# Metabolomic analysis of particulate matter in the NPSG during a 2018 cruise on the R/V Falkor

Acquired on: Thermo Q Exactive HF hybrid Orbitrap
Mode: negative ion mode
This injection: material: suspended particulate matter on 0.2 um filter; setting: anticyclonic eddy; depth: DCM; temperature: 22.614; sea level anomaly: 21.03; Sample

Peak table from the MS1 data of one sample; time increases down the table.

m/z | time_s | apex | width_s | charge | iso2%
61.017 | 22 | 3.8e5 | 35 | - | -
403.198 | 22 | 1.3e5 | 10 | - | -
75.993 | 23 | 1.5e5 | 48 | - | -
205.108 | 23 | 1.4e5 | 12 | - | -
317.124 | 23 | 9.8e4 | 9 | - | -
111.019 | 24 | 1.3e5 | 10 | - | -
301.129 | 25 | 2.1e5 | 68 | - | -
186.078 | 25 | 1.9e5 | 9 | - | -
117.055 | 25 | 1.8e5 | 24 | - | -
157.015 | 25 | 1.4e5 | 11 | - | -
131.035 | 25 | 1.2e5 | 5 | - | -
200.173 | 26 | 1.5e5 | 29 | - | -
127.075 | 26 | 1.4e5 | 11 | - | -
247.082 | 26 | 1.1e5 | 9 | - | -
87.008 | 27 | 6.9e5 | 84 | - | -
227.395 | 27 | 2.3e5 | 12 | - | -
101.034 | 27 | 1.6e5 | 24 | - | -
167.071 | 27 | 1.3e5 | 7 | - | -
99.008 | 27 | 1.1e5 | 7 | - | -
61.009 | 28 | 1.7e5 | 37 | - | -
96.976 | 29 | 3.5e5 | 16 | - | -
61.027 | 29 | 2.5e5 | 15 | - | -
373.187 | 29 | 2.2e5 | 36 | - | -
293.124 | 29 | 1.5e5 | 28 | - | -
128.967 | 30 | 1.3e5 | 10 | - | -
78.918 | 30 | 1.3e5 | 10 | - | -
97.028 | 30 | 1.1e5 | 7 | - | -
123.044 | 30 | 1.0e5 | 11 | - | -
261.134 | 31 | 1.5e5 | 31 | - | -
166.050 | 31 | 1.4e5 | 7 | - | -
293.161 | 31 | 1.3e5 | 12 | - | -
231.124 | 31 | 1.1e5 | 7 | - | -
299.113 | 32 | 1.2e5 | 11 | - | -
117.928 | 33 | 5.2e5 | 71 | - | -
60.869 | 34 | 6.3e5 | 13 | - | -
134.960 | 34 | 1.7e5 | 7 | - | -
205.108 | 35 | 1.5e5 | 18 | - | -
68.994 | 36 | 1.6e5 | 7 | - | -
61.010 | 36 | 1.5e5 | 7 | - | -
287.114 | 36 | 1.5e5 | 9 | - | -
349.187 | 36 | 1.4e5 | 22 | - | -
260.122 | 36 | 1.4e5 | 19 | - | -
247.082 | 36 | 1.4e5 | 12 | - | -
239.140 | 36 | 1.3e5 | 9 | - | -
192.911 | 36 | 1.2e5 | 7 | - | -
227.390 | 37 | 2.3e5 | 7 | - | -
128.034 | 37 | 2.1e5 | 31 | - | -
227.392 | 39 | 1.7e5 | 5 | - | -
405.213 | 39 | 1.4e5 | 34 | - | -
127.075 | 39 | 1.3e5 | 7 | - | -
359.172 | 39 | 1.2e5 | 19 | - | -
125.060 | 40 | 1.5e5 | 16 | - | -
345.155 | 41 | 1.7e5 | 24 | - | -
281.249 | 41 | 1.5e5 | 5 | - | -
343.995 | 41 | 1.2e5 | 12 | - | -
91.029 | 42 | 7.1e5 | 5 | - | -
68.013 | 42 | 4.6e5 | 5 | - | -
92.024 | 42 | 4.5e5 | 5 | - | -
120.056 | 42 | 4.1e5 | 5 | - | -
134.035 | 42 | 3.8e5 | 6 | - | -
105.045 | 42 | 2.9e5 | 5 | - | -
163.062 | 42 | 2.7e5 | 5 | - | -
186.078 | 42 | 2.3e5 | 11 | - | -
157.015 | 42 | 1.4e5 | 35 | - | -
315.181 | 42 | 1.2e5 | 8 | - | -
180.957 | 43 | 1.8e5 | 28 | - | -
166.050 | 43 | 1.5e5 | 34 | - | -
61.003 | 44 | 3.2e5 | 8 | - | -
227.387 | 44 | 2.2e5 | 6 | - | -
389.182 | 44 | 1.7e5 | 44 | - | -
272.883 | 44 | 1.5e5 | 15 | - | -
92.994 | 45 | 1.4e5 | 7 | - | -
60.869 | 46 | 6.8e5 | 8 | - | -
363.166 | 46 | 2.0e5 | 8 | - | -
301.166 | 46 | 1.6e5 | 20 | - | -
117.055 | 46 | 1.5e5 | 24 | - | -
112.998 | 47 | 1.9e5 | 24 | - | -
329.161 | 48 | 1.8e5 | 44 | - | -
127.075 | 48 | 1.5e5 | 42 | - | -
231.124 | 48 | 1.5e5 | 11 | - | -
132.983 | 48 | 1.5e5 | 29 | - | -
117.091 | 48 | 1.4e5 | 6 | - | -
215.165 | 48 | 1.3e5 | 14 | - | -
361.187 | 48 | 1.1e5 | 9 | - | -
151.039 | 48 | 1.1e5 | 6 | - | -
227.382 | 49 | 2.4e5 | 20 | - | -
72.992 | 49 | 1.4e5 | 13 | - | -
134.960 | 49 | 1.4e5 | 4 | - | -
287.150 | 49 | 1.1e5 | 5 | - | -
82.029 | 50 | 7.0e5 | 5 | - | -
65.013 | 50 | 6.6e5 | 5 | - | -
148.051 | 50 | 6.1e5 | 3 | - | -
120.056 | 50 | 5.9e5 | 3 | - | -
92.024 | 50 | 5.5e5 | 3 | - | -
136.051 | 50 | 5.5e5 | 4 | - | -
123.055 | 50 | 5.0e5 | 3 | - | -
134.035 | 50 | 4.9e5 | 5 | - | -
121.051 | 50 | 4.7e5 | 5 | - | -
171.066 | 50 | 4.4e5 | 4 | - | -
81.045 | 50 | 4.0e5 | 5 | - | -
131.035 | 50 | 3.8e5 | 3 | - | -
105.045 | 50 | 3.5e5 | 3 | - | -
111.019 | 50 | 1.5e5 | 9 | - | -
249.970 | 52 | 3.0e5 | 98 | - | -
61.009 | 52 | 1.8e5 | 19 | - | -
185.118 | 52 | 1.7e5 | 27 | - | -
293.161 | 52 | 1.4e5 | 12 | - | -
189.113 | 52 | 1.4e5 | 7 | - | -
143.034 | 52 | 1.4e5 | 5 | - | -
61.027 | 53 | 2.8e5 | 17 | - | -
283.119 | 53 | 1.1e5 | 9 | - | -
147.029 | 53 | 1.1e5 | 9 | - | -
393.214 | 53 | 1.1e5 | 10 | - | -
72.008 | 54 | 1.9e5 | 14 | - | -
227.092 | 54 | 1.9e5 | 38 | - | -
200.173 | 54 | 1.0e5 | 5 | - | -
199.133 | 55 | 1.6e5 | 26 | - | -
213.113 | 55 | 1.3e5 | 18 | - | -
150.055 | 55 | 9.2e4 | 6 | - | -
290.133 | 56 | 1.6e5 | 6 | - | -
118.926 | 56 | 1.4e5 | 9 | - | -
349.187 | 57 | 1.5e5 | 13 | - | -
168.004 | 58 | 2.7e5 | 47 | - | -
153.091 | 58 | 1.4e5 | 7 | - | -
125.060 | 58 | 1.3e5 | 37 | - | -
281.249 | 58 | 1.3e5 | 11 | - | -
167.070 | 58 | 9.4e4 | 13 | - | -
403.197 | 59 | 1.3e5 | 5 | - | -
206.075 | 59 | 1.3e5 | 11 | - | -
78.918 | 59 | 1.1e5 | 9 | - | -
119.034 | 60 | 1.5e5 | 26 | - | -
132.056 | 62 | 4.7e5 | 14 | - | -
65.997 | 62 | 2.8e5 | 8 | - | -
107.043 | 62 | 1.5e5 | 14 | - | -
131.035 | 62 | 1.5e5 | 13 | - | -
449.240 | 63 | 1.2e5 | 10 | - | -
137.940 | 63 | 1.1e5 | 12 | - | -
118.040 | 63 | 1.1e5 | 14 | - | -
301.166 | 63 | 1.9e5 | 13 | - | -
136.051 | 63 | 1.7e5 | 9 | - | -
130.040 | 63 | 1.7e5 | 7 | - | -
138.066 | 63 | 1.6e5 | 7 | - | -
114.019 | 63 | 1.5e5 | 7 | - | -
285.271 | 64 | 1.4e5 | 13 | - | -
133.051 | 65 | 1.4e5 | 7 | - | -
299.150 | 66 | 1.6e5 | 16 | - | -
125.899 | 66 | 1.1e5 | 6 | - | -
357.193 | 66 | 9.6e4 | 9 | - | -
121.065 | 66 | 9.2e4 | 7 | - | -
60.967 | 67 | 6.1e5 | 6 | - | -
61.017 | 67 | 5.2e5 | 9 | - | -
163.062 | 67 | 2.2e5 | 9 | - | -
389.182 | 67 | 1.8e5 | 17 | - | -
103.002 | 67 | 1.6e5 | 10 | - | -
261.135 | 67 | 1.5e5 | 23 | - | -
60.869 | 68 | 6.2e5 | 12 | - | -
80.916 | 68 | 1.8e5 | 25 | - | -
287.150 | 68 | 1.3e5 | 7 | - | -
321.155 | 68 | 1.1e5 | 9 | - | -
391.198 | 69 | 3.1e5 | 41 | - | -
433.245 | 69 | 1.3e5 | 7 | - | -
359.171 | 69 | 1.1e5 | 10 | - | -
61.010 | 70 | 2.2e5 | 9 | - | -
180.957 | 70 | 1.2e5 | 11 | - | -
189.040 | 70 | 1.2e5 | 8 | - | -
333.156 | 71 | 5.6e5 | 285 | - | -
61.027 | 71 | 2.6e5 | 16 | - | -
239.140 | 71 | 1.5e5 | 25 | - | -
74.024 | 71 | 1.5e5 | 6 | - | -
375.203 | 72 | 2.2e5 | 118 | - | -
65.997 | 72 | 2.1e5 | 10 | - | -
60.974 | 73 | 2.0e5 | 61 | - | -
60.976 | 73 | 1.4e5 | 16 | - | -
257.939 | 73 | 1.4e5 | 14 | - | -
229.072 | 73 | 1.2e5 | 7 | - | -
305.161 | 73 | 1.1e5 | 11 | - | -
61.027 | 74 | 3.1e5 | 23 | - | -
153.091 | 74 | 8.9e4 | 6 | - | -
167.070 | 74 | 1.7e5 | 8 | - | -
349.187 | 74 | 1.6e5 | 35 | - | -
169.086 | 74 | 1.4e5 | 6 | - | -
60.869 | 75 | 6.3e5 | 14 | - | -
143.070 | 75 | 4.9e5 | 82 | - | -
336.328 | 75 | 1.3e5 | 31 | - | -
154.086 | 75 | 1.1e5 | 12 | - | -
177.066 | 75 | 9.0e4 | 7 | - | -
249.098 | 76 | 1.5e5 | 19 | - | -
124.998 | 76 | 1.4e5 | 34 | - | -
351.166 | 76 | 1.2e5 | 6 | - | -
158.008 | 76 | 1.0e5 | 7 | - | -
225.113 | 77 | 1.3e5 | 6 | - | -
189.113 | 77 | 1.0e5 | 4 | - | -
61.009 | 78 | 2.2e5 | 26 | - | -
235.082 | 78 | 2.2e5 | 33 | - | -
101.034 | 78 | 1.8e5 | 36 | - | -
329.161 | 78 | 1.6e5 | 16 | - | -
131.035 | 78 | 1.4e5 | 8 | - | -
281.249 | 78 | 1.2e5 | 13 | - | -
260.122 | 78 | 1.2e5 | 6 | - | -
112.998 | 79 | 1.5e5 | 25 | - | -
114.019 | 79 | 1.4e5 | 8 | - | -
449.240 | 79 | 9.4e4 | 10 | - | -
365.182 | 80 | 1.2e5 | 18 | - | -
133.050 | 80 | 1.1e5 | 6 | - | -
325.184 | 81 | 1.4e5 | 6 | - | -
105.935 | 81 | 1.1e5 | 8 | - | -
61.010 | 82 | 1.8e5 | 13 | - | -
166.050 | 82 | 1.2e5 | 8 | - | -
124.051 | 82 | 1.1e5 | 9 | - | -
287.150 | 82 | 1.1e5 | 15 | - | -
403.198 | 82 | 9.2e4 | 8 | - | -
92.024 | 83 | 1.9e5 | 12 | - | -
215.165 | 83 | 1.5e5 | 58 | - | -
405.213 | 83 | 1.5e5 | 43 | - | -
65.013 | 84 | 1.9e5 | 14 | - | -
148.051 | 84 | 1.9e5 | 12 | - | -
105.045 | 84 | 1.7e5 | 12 | - | -
261.098 | 84 | 1.6e5 | 17 | - | -
203.056 | 84 | 1.5e5 | 16 | - | -
138.019 | 85 | 1.7e5 | 30 | - | -
389.182 | 85 | 1.5e5 | 10 | - | -
134.960 | 85 | 1.0e5 | 13 | - | -
60.869 | 85 | 5.1e5 | 12 | - | -
433.245 | 85 | 1.4e5 | 9 | - | -
205.159 | 86 | 1.5e5 | 19 | - | -
299.114 | 87 | 1.5e5 | 10 | - | -
560.876 | 87 | 1.5e5 | 12 | - | -
111.019 | 87 | 1.4e5 | 19 | - | -
227.372 | 88 | 2.2e5 | 32 | - | -
183.102 | 89 | 1.0e5 | 6 | - | -
60.957 | 91 | 3.1e5 | 37 | - | -
100.039 | 91 | 1.3e5 | 16 | - | -
60.870 | 93 | 3.6e5 | 5 | - | -
261.135 | 93 | 1.7e5 | 18 | - | -
236.096 | 93 | 1.6e5 | 5 | - | -
84.989 | 93 | 1.5e5 | 6 | - | -
293.176 | 94 | 3.9e5 | 8 | - | -
105.045 | 94 | 3.6e5 | 4 | - | -
134.035 | 94 | 3.2e5 | 10 | - | -
121.051 | 94 | 3.1e5 | 5 | - | -
136.051 | 94 | 3.0e5 | 5 | - | -
150.066 | 94 | 2.7e5 | 5 | - | -
81.045 | 94 | 2.4e5 | 9 | - | -
118.040 | 94 | 2.3e5 | 8 | - | -
319.140 | 94 | 1.9e5 | 71 | - | -
130.040 | 94 | 1.7e5 | 7 | - | -
114.018 | 94 | 1.6e5 | 6 | - | -
278.143 | 94 | 1.4e5 | 5 | - | -
255.124 | 95 | 1.2e5 | 6 | - | -
237.124 | 95 | 4.2e5 | 20 | - | -
359.268 | 95 | 2.4e5 | 12 | - | -
401.088 | 95 | 1.8e5 | 7 | - | -
355.240 | 95 | 1.4e5 | 7 | - | -
336.328 | 95 | 1.3e5 | 28 | - | -
134.960 | 95 | 1.3e5 | 5 | - | -
95.979 | 96 | 4.8e5 | 450 | - | -
185.154 | 96 | 2.8e5 | 138 | - | -
61.027 | 96 | 2.8e5 | 17 | - | -
133.013 | 96 | 1.2e5 | 19 | - | -
150.055 | 96 | 1.1e5 | 15 | - | -
171.138 | 97 | 5.7e5 | 9 | - | -
269.212 | 97 | 9.2e4 | 11 | - | -
61.009 | 98 | 2.2e5 | 32 | - | -
83.049 | 98 | 2.0e5 | 114 | - | -
299.114 | 98 | 1.2e5 | 11 | - | -
371.172 | 98 | 1.1e5 | 16 | - | -
151.039 | 98 | 1.1e5 | 8 | - | -
209.095 | 99 | 6.8e5 | 6 | - | -
127.075 | 99 | 1.1e5 | 9 | - | -
172.138 | 100 | 3.0e5 | 5 | - | -
354.234 | 100 | 1.5e5 | 6 | - | -
187.133 | 100 | 1.4e5 | 6 | - | -
148.961 | 100 | 1.1e5 | 6 | - | -
229.144 | 101 | 2.3e5 | 36 | - | -
290.133 | 101 | 1.8e5 | 9 | - | -
173.118 | 101 | 1.6e5 | 5 | - | -
257.939 | 101 | 1.5e5 | 10 | - | -
225.113 | 101 | 1.4e5 | 24 | - | -
283.119 | 101 | 1.3e5 | 5 | - | -
293.161 | 101 | 1.3e5 | 10 | - | -
96.969 | 101 | 1.2e5 | 6 | - | -
189.113 | 101 | 1.1e5 | 17 | - | -
205.108 | 101 | 9.0e4 | 7 | - | -
358.262 | 102 | 2.8e5 | 10 | - | -
357.256 | 102 | 2.4e5 | 5 | - | -
305.124 | 103 | 2.3e5 | 50 | - | -
203.056 | 103 | 1.9e5 | 6 | - | -
60.869 | 104 | 5.2e5 | 12 | - | -
201.113 | 104 | 3.4e5 | 33 | - | -
373.250 | 104 | 2.6e5 | 13 | - | -
374.257 | 104 | 2.3e5 | 15 | - | -
361.284 | 104 | 2.0e5 | 9 | - | -
377.279 | 104 | 1.7e5 | 16 | - | -
200.173 | 104 | 1.6e5 | 32 | - | -
433.244 | 104 | 1.5e5 | 13 | - | -
357.192 | 104 | 1.3e5 | 8 | - | -
375.263 | 104 | 1.3e5 | 19 | - | -
103.002 | 104 | 1.2e5 | 10 | - | -
153.091 | 104 | 1.2e5 | 10 | - | -
166.050 | 104 | 1.2e5 | 14 | - | -
301.166 | 105 | 2.6e5 | 5 | - | -
159.102 | 105 | 1.4e5 | 7 | - | -
247.082 | 105 | 1.3e5 | 17 | - | -
365.182 | 105 | 1.1e5 | 16 | - | -
60.974 | 105 | 2.0e5 | 19 | - | -
389.182 | 105 | 1.9e5 | 36 | - | -
227.129 | 106 | 2.2e5 | 41 | - | -
183.102 | 106 | 1.7e5 | 25 | - | -
61.027 | 107 | 2.7e5 | 14 | - | -
95.024 | 107 | 1.8e5 | 5 | - | -
100.039 | 107 | 1.7e5 | 13 | - | -
185.118 | 108 | 2.2e5 | 17 | - | -
283.119 | 108 | 1.3e5 | 12 | - | -
125.899 | 108 | 9.9e4 | 16 | - | -
82.040 | 109 | 6.6e5 | 5 | - | -
65.013 | 109 | 5.5e5 | 5 | - | -
92.024 | 109 | 5.2e5 | 5 | - | -
120.056 | 109 | 4.5e5 | 9 | - | -
121.051 | 109 | 4.0e5 | 18 | - | -
136.051 | 109 | 3.9e5 | 10 | - | -
148.051 | 109 | 3.7e5 | 10 | - | -
150.066 | 109 | 3.5e5 | 8 | - | -
123.055 | 109 | 3.3e5 | 13 | - | -
163.062 | 109 | 3.2e5 | 4 | - | -
110.035 | 109 | 2.4e5 | 15 | - | -
146.071 | 109 | 2.1e5 | 15 | - | -
99.019 | 109 | 2.0e5 | 15 | - | -
107.024 | 109 | 1.9e5 | 5 | - | -
124.051 | 109 | 1.7e5 | 19 | - | -
285.135 | 109 | 1.5e5 | 52 | - | -
60.870 | 110 | 4.5e5 | 9 | - | -
243.160 | 110 | 1.1e5 | 11 | - | -
229.072 | 110 | 1.0e5 | 5 | - | -
129.091 | 111 | 4.5e5 | 20 | - | -
227.366 | 111 | 2.1e5 | 28 | - | -
257.140 | 111 | 2.0e5 | 56 | - | -
287.150 | 111 | 1.2e5 | 11 | - | -
171.102 | 112 | 5.4e5 | 131 | - | -
261.098 | 112 | 1.4e5 | 8 | - | -
299.114 | 112 | 1.4e5 | 8 | - | -
141.091 | 112 | 9.6e4 | 11 | - | -
141.055 | 112 | 8.9e4 | 9 | - | -
61.017 | 113 | 4.8e5 | 11 | - | -
209.094 | 113 | 1.5e5 | 8 | - | -
138.019 | 113 | 1.4e5 | 64 | - | -
393.213 | 113 | 1.0e5 | 5 | - | -
131.035 | 114 | 2.8e5 | 8 | - | -
293.161 | 114 | 1.3e5 | 27 | - | -
207.012 | 115 | 2.8e5 | 7 | - | -
383.096 | 115 | 2.0e5 | 8 | - | -
329.161 | 115 | 1.9e5 | 49 | - | -
200.173 | 115 | 1.4e5 | 9 | - | -
349.187 | 115 | 1.3e5 | 10 | - | -
134.035 | 116 | 3.0e5 | 5 | - | -
130.040 | 116 | 2.9e5 | 15 | - | -
315.145 | 116 | 2.7e5 | 46 | - | -
169.086 | 116 | 2.0e5 | 33 | - | -
311.169 | 116 | 1.5e5 | 14 | - | -
228.160 | 116 | 1.2e5 | 7 | - | -
99.925 | 116 | 1.0e5 | 9 | - | -
185.027 | 116 | 1.0e5 | 5 | - | -
105.045 | 116 | 3.7e5 | 12 | - | -
65.997 | 116 | 3.2e5 | 26 | - | -
186.078 | 116 | 2.7e5 | 9 | - | -
191.092 | 116 | 1.9e5 | 32 | - | -
319.140 | 116 | 1.3e5 | 7 | - | -
72.992 | 116 | 1.3e5 | 7 | - | -
269.140 | 116 | 1.0e5 | 9 | - | -
96.969 | 116 | 1.0e5 | 8 | - | -
245.139 | 117 | 1.8e5 | 124 | - | -
431.229 | 117 | 1.8e5 | 8 | - | -
293.124 | 117 | 1.4e5 | 47 | - | -
111.019 | 117 | 1.4e5 | 5 | - | -
153.091 | 117 | 1.4e5 | 8 | - | -
277.166 | 118 | 2.0e5 | 90 | - | -
213.113 | 118 | 1.7e5 | 20 | - | -
123.044 | 118 | 1.6e5 | 23 | - | -
231.124 | 118 | 1.6e5 | 42 | - | -
145.086 | 118 | 1.4e5 | 14 | - | -
150.055 | 118 | 1.4e5 | 23 | - | -
257.103 | 119 | 2.9e5 | 78 | - | -
176.843 | 119 | 1.1e5 | 8 | - | -
133.013 | 119 | 1.1e5 | 5 | - | -
273.135 | 120 | 5.8e5 | 118 | - | -
72.008 | 120 | 1.5e5 | 16 | - | -
60.983 | 121 | 6.6e5 | 8 | - | -
60.974 | 121 | 2.1e5 | 39 | - | -
299.150 | 121 | 1.9e5 | 107 | - | -
199.133 | 121 | 1.7e5 | 35 | - | -
95.024 | 121 | 1.6e5 | 15 | - | -
393.274 | 121 | 1.6e5 | 20 | - | -
303.109 | 121 | 9.9e4 | 11 | - | -
335.172 | 122 | 6.3e5 | 10 | - | -
291.145 | 122 | 6.0e5 | 16 | - | -
185.081 | 122 | 5.7e5 | 37 | - | -
149.994 | 122 | 2.8e5 | 80 | - | -
261.135 | 122 | 2.7e5 | 6 | - | -
303.145 | 122 | 2.7e5 | 25 | - | -
167.071 | 122 | 1.7e5 | 9 | - | -
107.049 | 122 | 1.3e5 | 9 | - | -
